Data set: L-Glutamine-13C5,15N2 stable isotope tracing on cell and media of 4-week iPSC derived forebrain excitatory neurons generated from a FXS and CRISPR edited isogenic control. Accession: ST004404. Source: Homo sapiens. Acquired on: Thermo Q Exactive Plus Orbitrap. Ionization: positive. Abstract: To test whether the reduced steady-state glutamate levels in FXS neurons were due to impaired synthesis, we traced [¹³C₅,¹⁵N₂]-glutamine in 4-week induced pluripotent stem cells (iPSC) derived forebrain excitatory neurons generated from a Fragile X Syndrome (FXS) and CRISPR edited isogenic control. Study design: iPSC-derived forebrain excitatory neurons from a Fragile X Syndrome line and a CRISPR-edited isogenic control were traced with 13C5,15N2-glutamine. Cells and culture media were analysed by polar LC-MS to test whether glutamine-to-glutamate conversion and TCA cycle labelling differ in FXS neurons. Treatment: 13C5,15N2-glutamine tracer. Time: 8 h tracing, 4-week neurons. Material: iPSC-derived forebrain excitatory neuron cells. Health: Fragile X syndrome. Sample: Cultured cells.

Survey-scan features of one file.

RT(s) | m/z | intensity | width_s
304 | 196.133 | 3.5e5 | 17
304 | 466.098 | 3.0e5 | 10
305 | 333.067 | 5.4e5 | 18
305 | 186.113 | 2.7e5 | 17
305 | 283.122 | 1.4e5 | 18
307 | 126.055 | 3.9e5 | 28
307 | 112.051 | 3.5e5 | 13
307 | 329.869 | 2.7e5 | 13
307 | 125.108 | 2.6e5 | 24
307 | 146.027 | 2.4e5 | 14
307 | 148.097 | 2.4e5 | 17
307 | 262.129 | 2.4e5 | 16
307 | 164.038 | 2.2e5 | 10
307 | 989.165 | 2.0e5 | 10
307 | 100.022 | 1.1e5 | 11
307 | 102.067 | 1.1e5 | 7
307 | 284.197 | 1.0e5 | 11
308 | 210.113 | 8.7e5 | 21
308 | 101.116 | 1.5e5 | 13
308 | 106.053 | 1.0e5 | 11
309 | 170.094 | 9.6e5 | 14
309 | 123.041 | 3.9e5 | 133
309 | 184.181 | 2.0e5 | 25
309 | 85.077 | 1.9e5 | 24
309 | 157.097 | 1.7e5 | 18
309 | 100.051 | 1.6e5 | 18
309 | 114.055 | 1.6e5 | 18
309 | 136.087 | 1.6e5 | 16
309 | 124.059 | 1.1e5 | 6
311 | 582.138 | 5.9e5 | 14
311 | 137.065 | 3.2e5 | 30
311 | 236.113 | 3.0e5 | 17
311 | 309.090 | 2.9e5 | 14
311 | 681.094 | 2.5e5 | 16
311 | 192.090 | 2.0e5 | 13
311 | 141.066 | 1.7e5 | 13
312 | 275.106 | 7.6e5 | 18
312 | 190.107 | 4.2e5 | 18
312 | 283.041 | 3.5e5 | 14
312 | 134.060 | 2.7e5 | 13
312 | 139.018 | 1.9e5 | 23
312 | 172.097 | 1.6e5 | 16
312 | 278.248 | 1.3e5 | 10
312 | 149.082 | 1.1e5 | 11
312 | 75.056 | 8.4e4 | 11
312 | 178.086 | 8.2e4 | 6
314 | 194.085 | 4.0e5 | 45
314 | 132.054 | 3.2e5 | 10
314 | 132.121 | 2.8e5 | 13
314 | 172.133 | 2.2e5 | 23
314 | 142.086 | 1.5e5 | 13
314 | 313.175 | 1.1e5 | 10
314 | 218.102 | 1.0e5 | 16
314 | 213.160 | 8.0e4 | 10
315 | 353.210 | 8.6e5 | 14
315 | 235.075 | 7.5e5 | 17
315 | 132.094 | 4.4e5 | 14
315 | 136.076 | 3.6e5 | 45
315 | 320.134 | 2.5e5 | 10
315 | 384.180 | 2.4e5 | 6
315 | 94.066 | 2.3e5 | 11
315 | 146.980 | 1.9e5 | 13
315 | 109.102 | 1.7e5 | 20
315 | 140.038 | 1.6e5 | 18
315 | 96.045 | 1.3e5 | 16
315 | 169.133 | 1.1e5 | 9
317 | 316.136 | 9.2e5 | 9
317 | 269.080 | 7.2e5 | 18
317 | 92.111 | 7.0e5 | 11
317 | 234.077 | 5.9e5 | 7
317 | 175.087 | 5.2e5 | 11
317 | 109.076 | 4.7e5 | 6
317 | 192.066 | 4.4e5 | 10
317 | 509.218 | 4.3e5 | 11
317 | 158.118 | 2.6e5 | 13
317 | 370.233 | 2.4e5 | 11
317 | 156.077 | 2.3e5 | 9
317 | 236.124 | 2.2e5 | 7
317 | 374.023 | 2.1e5 | 6
317 | 275.067 | 2.0e5 | 10
317 | 130.066 | 2.0e5 | 9
317 | 117.074 | 1.6e5 | 13
317 | 146.060 | 1.6e5 | 13
317 | 138.066 | 1.5e5 | 13
317 | 151.097 | 1.5e5 | 14
317 | 213.094 | 1.3e5 | 11
318 | 276.090 | 6.2e5 | 11
318 | 334.093 | 4.5e5 | 4
318 | 127.123 | 4.2e5 | 10
318 | 251.160 | 3.4e5 | 9
318 | 86.101 | 3.2e5 | 9
318 | 687.215 | 2.3e5 | 9
318 | 86.071 | 1.6e5 | 9
318 | 216.123 | 1.5e5 | 14
318 | 198.124 | 1.5e5 | 17
318 | 152.082 | 1.4e5 | 13
318 | 141.102 | 1.2e5 | 10
319 | 262.091 | 7.1e5 | 14
319 | 124.087 | 6.7e5 | 17
319 | 459.190 | 6.5e5 | 7
319 | 335.106 | 6.3e5 | 13
319 | 86.102 | 3.6e5 | 7
319 | 327.206 | 3.4e5 | 6
319 | 409.211 | 2.3e5 | 7
319 | 585.259 | 2.0e5 | 11
319 | 106.087 | 1.6e5 | 24
321 | 500.189 | 8.2e5 | 20
321 | 132.118 | 5.2e5 | 9
321 | 132.088 | 4.4e5 | 9
321 | 501.183 | 3.0e5 | 6
322 | 739.282 | 6.1e5 | 7
322 | 168.077 | 4.5e5 | 11
326 | 460.215 | 9.9e5 | 38
326 | 110.072 | 5.3e5 | 14
328 | 74.060 | 5.4e5 | 20
329 | 70.065 | 4.0e5 | 17
333 | 81.976 | 8.1e5 | 7
333 | 97.042 | 4.5e5 | 24
336 | 80.050 | 5.0e5 | 18
338 | 105.933 | 7.1e5 | 11
338 | 79.589 | 6.3e5 | 13
338 | 476.869 | 6.1e5 | 8
338 | 719.301 | 6.0e5 | 14
340 | 87.094 | 1.0e6 | 11
340 | 92.111 | 6.6e5 | 15
340 | 74.060 | 5.9e5 | 7
342 | 239.159 | 8.7e5 | 24
343 | 132.107 | 8.0e5 | 6
343 | 349.139 | 4.9e5 | 11
343 | 125.071 | 3.0e5 | 8
345 | 151.058 | 4.5e5 | 10
346 | 234.134 | 9.6e5 | 13
346 | 975.383 | 8.4e5 | 35
346 | 238.984 | 7.4e5 | 8
346 | 159.092 | 6.5e5 | 13
346 | 95.061 | 5.0e5 | 10
347 | 139.123 | 1.0e6 | 109
347 | 87.027 | 8.2e5 | 8
347 | 144.081 | 6.2e5 | 13
347 | 138.049 | 5.3e5 | 8
347 | 200.128 | 5.1e5 | 16
347 | 128.107 | 4.1e5 | 13
347 | 191.085 | 1.5e5 | 7
349 | 297.159 | 7.5e5 | 21
349 | 301.150 | 6.4e5 | 13
349 | 280.123 | 6.0e5 | 9
349 | 132.081 | 5.1e5 | 11
349 | 151.055 | 4.1e5 | 11
349 | 150.052 | 4.0e5 | 7
349 | 154.072 | 2.9e5 | 11
349 | 170.060 | 2.6e5 | 9
349 | 227.175 | 1.9e5 | 113
350 | 118.065 | 6.0e5 | 13
350 | 74.061 | 6.0e5 | 13
350 | 96.081 | 4.9e5 | 7
350 | 226.107 | 2.5e5 | 14
350 | 196.097 | 2.4e5 | 10
350 | 532.253 | 2.0e5 | 16
352 | 342.169 | 3.4e5 | 21
352 | 164.092 | 2.4e5 | 11
352 | 491.226 | 2.4e5 | 9
352 | 79.022 | 1.8e5 | 63
352 | 168.138 | 1.7e5 | 47
352 | 137.107 | 1.5e5 | 34
352 | 353.209 | 9.9e4 | 10
353 | 104.071 | 9.3e5 | 14
353 | 753.252 | 2.6e5 | 10
353 | 356.074 | 2.6e5 | 13
353 | 501.248 | 1.5e5 | 6
353 | 121.040 | 1.4e5 | 13
353 | 180.102 | 1.3e5 | 16
355 | 515.161 | 8.1e5 | 17
355 | 759.267 | 4.2e5 | 10
355 | 369.216 | 3.2e5 | 20
355 | 592.178 | 2.7e5 | 10
355 | 409.211 | 2.2e5 | 17
355 | 213.094 | 9.8e4 | 6
355 | 87.094 | 8.4e4 | 9
356 | 138.055 | 8.7e5 | 14
356 | 540.220 | 5.7e5 | 13
356 | 202.180 | 3.3e5 | 123
356 | 134.118 | 2.6e5 | 26
356 | 241.154 | 1.6e5 | 29
356 | 614.159 | 1.6e5 | 9
356 | 456.207 | 1.2e5 | 21
356 | 268.104 | 1.1e5 | 27
356 | 124.040 | 9.8e4 | 7
356 | 167.090 | 8.0e4 | 17
356 | 100.040 | 7.7e4 | 20
356 | 168.069 | 7.5e4 | 13
357 | 710.274 | 3.5e5 | 13
357 | 720.295 | 2.7e5 | 14
357 | 213.123 | 1.8e5 | 14
357 | 120.066 | 1.2e5 | 37
357 | 338.211 | 9.7e4 | 14
357 | 340.259 | 9.3e4 | 29
357 | 248.112 | 8.8e4 | 16
357 | 708.510 | 8.6e4 | 26
357 | 313.176 | 7.2e4 | 19
359 | 97.076 | 7.0e5 | 13
359 | 302.114 | 6.1e5 | 33
359 | 376.061 | 1.6e5 | 9
359 | 183.092 | 1.5e5 | 13
359 | 781.247 | 9.6e4 | 14
359 | 156.150 | 8.3e4 | 27
360 | 169.097 | 5.6e5 | 83
360 | 327.206 | 5.1e5 | 23
360 | 276.144 | 4.7e5 | 44
360 | 152.071 | 4.1e5 | 110
360 | 521.170 | 3.3e5 | 16
360 | 112.051 | 2.8e5 | 14
360 | 273.051 | 2.0e5 | 13
360 | 511.150 | 1.1e5 | 9
360 | 261.076 | 1.1e5 | 17
360 | 169.076 | 8.9e4 | 23
360 | 121.084 | 8.2e4 | 9
360 | 132.097 | 7.5e4 | 13
360 | 318.079 | 6.9e4 | 10
362 | 302.121 | 9.7e5 | 16
362 | 184.072 | 8.9e5 | 14
362 | 168.066 | 3.2e5 | 114
362 | 237.087 | 2.5e5 | 13
362 | 482.196 | 2.4e5 | 17
362 | 299.044 | 2.1e5 | 23
362 | 226.071 | 1.1e5 | 19
362 | 360.180 | 1.0e5 | 16
362 | 197.128 | 8.4e4 | 36
362 | 161.096 | 8.2e4 | 39
362 | 102.067 | 7.6e4 | 23
362 | 398.232 | 5.3e4 | 19
363 | 283.070 | 8.4e5 | 29
363 | 114.066 | 8.3e5 | 38
363 | 472.176 | 4.5e5 | 22
363 | 167.082 | 4.1e5 | 40
363 | 176.092 | 2.3e5 | 20
363 | 330.118 | 2.2e5 | 13
363 | 208.118 | 1.5e5 | 21
363 | 160.097 | 1.3e5 | 27
363 | 143.118 | 1.1e5 | 57
363 | 149.060 | 9.8e4 | 29
363 | 339.264 | 9.4e4 | 26
363 | 388.341 | 9.2e4 | 26
363 | 721.297 | 8.5e4 | 11
363 | 172.170 | 8.3e4 | 23
363 | 124.041 | 8.3e4 | 20
363 | 156.991 | 7.4e4 | 13
363 | 188.038 | 6.3e4 | 10
363 | 157.061 | 6.3e4 | 13
363 | 105.103 | 5.7e4 | 24
363 | 192.102 | 5.2e4 | 13
365 | 182.165 | 2.4e5 | 83
365 | 298.154 | 2.4e5 | 23
365 | 214.083 | 1.4e5 | 10
365 | 543.151 | 1.4e5 | 16
365 | 212.105 | 7.2e4 | 16
365 | 120.056 | 6.4e4 | 19
366 | 255.101 | 1.3e5 | 19
366 | 140.126 | 1.2e5 | 41
366 | 494.158 | 9.8e4 | 17
366 | 203.139 | 7.7e4 | 6
367 | 301.068 | 7.5e4 | 13
369 | 148.116 | 3.7e5 | 96
369 | 323.062 | 1.5e5 | 17
369 | 194.081 | 1.1e5 | 16
369 | 236.149 | 1.0e5 | 16
369 | 268.177 | 7.3e4 | 17
369 | 140.107 | 5.7e4 | 16
370 | 128.954 | 5.1e5 | 13
370 | 166.098 | 1.8e5 | 123
370 | 144.928 | 1.5e5 | 13
370 | 162.113 | 7.7e4 | 9
370 | 178.098 | 7.4e4 | 14
370 | 284.331 | 6.4e4 | 23
370 | 251.054 | 5.9e4 | 23
372 | 98.072 | 7.8e5 | 41
372 | 152.057 | 3.3e5 | 10
372 | 155.118 | 3.1e5 | 54
372 | 129.066 | 1.4e5 | 51
372 | 166.065 | 9.4e4 | 33
372 | 282.119 | 8.2e4 | 14
372 | 183.078 | 7.4e4 | 17
372 | 126.075 | 6.6e4 | 14
372 | 324.096 | 6.4e4 | 10
372 | 405.200 | 6.0e4 | 9
373 | 97.076 | 7.9e5 | 29
373 | 124.087 | 6.2e5 | 63
373 | 109.076 | 4.0e5 | 41
373 | 185.165 | 2.0e5 | 20
373 | 174.039 | 1.2e5 | 19
373 | 278.248 | 1.0e5 | 30
373 | 156.138 | 9.8e4 | 40
373 | 165.102 | 9.6e4 | 49
373 | 164.082 | 9.2e4 | 64
373 | 99.067 | 6.6e4 | 19
373 | 181.108 | 6.5e4 | 14
373 | 108.081 | 5.1e4 | 10
375 | 155.154 | 2.2e5 | 26
375 | 221.074 | 1.3e5 | 9
375 | 76.076 | 9.6e4 | 34
375 | 163.112 | 6.1e4 | 17
375 | 212.033 | 4.8e4 | 7
376 | 256.119 | 4.7e5 | 13
376 | 220.098 | 3.0e5 | 14
376 | 202.074 | 2.2e5 | 10
376 | 137.065 | 1.2e5 | 106
376 | 203.139 | 1.1e5 | 19
376 | 220.085 | 1.0e5 | 20
376 | 178.108 | 9.1e4 | 34
376 | 115.095 | 8.1e4 | 27
376 | 132.056 | 7.4e4 | 24
376 | 194.048 | 6.3e4 | 16
378 | 74.061 | 8.7e5 | 39
378 | 81.045 | 6.1e5 | 26
378 | 122.072 | 5.9e5 | 103
378 | 202.043 | 1.6e5 | 17
378 | 330.129 | 1.3e5 | 11
378 | 245.101 | 6.8e4 | 17
378 | 132.066 | 6.4e4 | 27
378 | 178.086 | 5.7e4 | 22
379 | 288.105 | 6.9e5 | 13
379 | 190.144 | 2.9e5 | 16
379 | 278.101 | 1.3e5 | 13
379 | 131.061 | 1.2e5 | 16
379 | 192.087 | 1.1e5 | 16
379 | 267.120 | 1.1e5 | 11
379 | 133.076 | 1.1e5 | 26
379 | 304.079 | 9.8e4 | 7
379 | 189.114 | 6.9e4 | 10
380 | 118.081 | 9.9e5 | 14
380 | 118.080 | 5.9e5 | 13
380 | 232.118 | 5.0e5 | 24
380 | 194.085 | 3.6e5 | 49
380 | 189.123 | 3.4e5 | 16
380 | 289.102 | 2.6e5 | 13
380 | 118.069 | 1.4e5 | 11
380 | 175.098 | 1.4e5 | 29
380 | 118.103 | 1.3e5 | 13
380 | 140.038 | 1.3e5 | 37
380 | 340.198 | 1.1e5 | 14
380 | 228.123 | 1.0e5 | 21
380 | 500.296 | 9.7e4 | 14
380 | 212.106 | 9.1e4 | 7
380 | 188.128 | 9.1e4 | 23
382 | 96.081 | 1.0e6 | 73
382 | 118.096 | 7.0e5 | 10
382 | 298.161 | 5.5e5 | 13
382 | 221.092 | 5.1e5 | 17
382 | 99.092 | 3.2e5 | 96
382 | 320.143 | 3.1e5 | 16
382 | 356.185 | 3.1e5 | 16
382 | 144.102 | 2.5e5 | 26
382 | 266.123 | 2.5e5 | 13
382 | 118.074 | 2.4e5 | 14
382 | 356.218 | 2.4e5 | 13
382 | 376.060 | 2.1e5 | 11
382 | 241.085 | 1.8e5 | 24
382 | 169.134 | 1.6e5 | 20
382 | 286.090 | 1.6e5 | 14
382 | 94.066 | 1.4e5 | 57
382 | 396.195 | 1.3e5 | 13
382 | 175.087 | 1.2e5 | 23
382 | 140.069 | 9.9e4 | 16
382 | 204.087 | 9.9e4 | 23
382 | 220.119 | 7.6e4 | 16
382 | 156.066 | 7.3e4 | 21
382 | 101.035 | 6.6e4 | 19
383 | 76.095 | 6.4e5 | 10
383 | 79.042 | 3.6e5 | 11
383 | 301.111 | 2.4e5 | 14
383 | 142.123 | 1.6e5 | 40
383 | 83.086 | 1.0e5 | 41
383 | 204.064 | 9.8e4 | 11
383 | 199.108 | 9.7e4 | 51
383 | 488.394 | 9.0e4 | 16
383 | 101.060 | 8.6e4 | 29
383 | 213.160 | 8.5e4 | 40
383 | 180.113 | 8.1e4 | 23
385 | 260.113 | 1.0e6 | 14
385 | 80.050 | 7.7e5 | 13
385 | 339.195 | 7.4e5 | 16
385 | 145.097 | 6.9e5 | 114
385 | 73.078 | 6.7e5 | 11
385 | 374.213 | 3.8e5 | 13
385 | 92.037 | 3.5e5 | 51
385 | 314.139 | 3.0e5 | 13
385 | 300.105 | 2.9e5 | 13
385 | 238.086 | 2.1e5 | 16
385 | 336.120 | 1.5e5 | 14
385 | 270.148 | 1.4e5 | 9
385 | 137.071 | 1.3e5 | 43
385 | 187.108 | 1.3e5 | 61
385 | 106.053 | 1.1e5 | 43
385 | 261.030 | 1.1e5 | 13
385 | 165.113 | 9.9e4 | 24
385 | 105.074 | 9.8e4 | 40
385 | 124.039 | 9.1e4 | 9
385 | 89.055 | 9.1e4 | 21
385 | 174.113 | 7.8e4 | 23
385 | 184.108 | 7.8e4 | 26
386 | 284.114 | 1.6e5 | 16
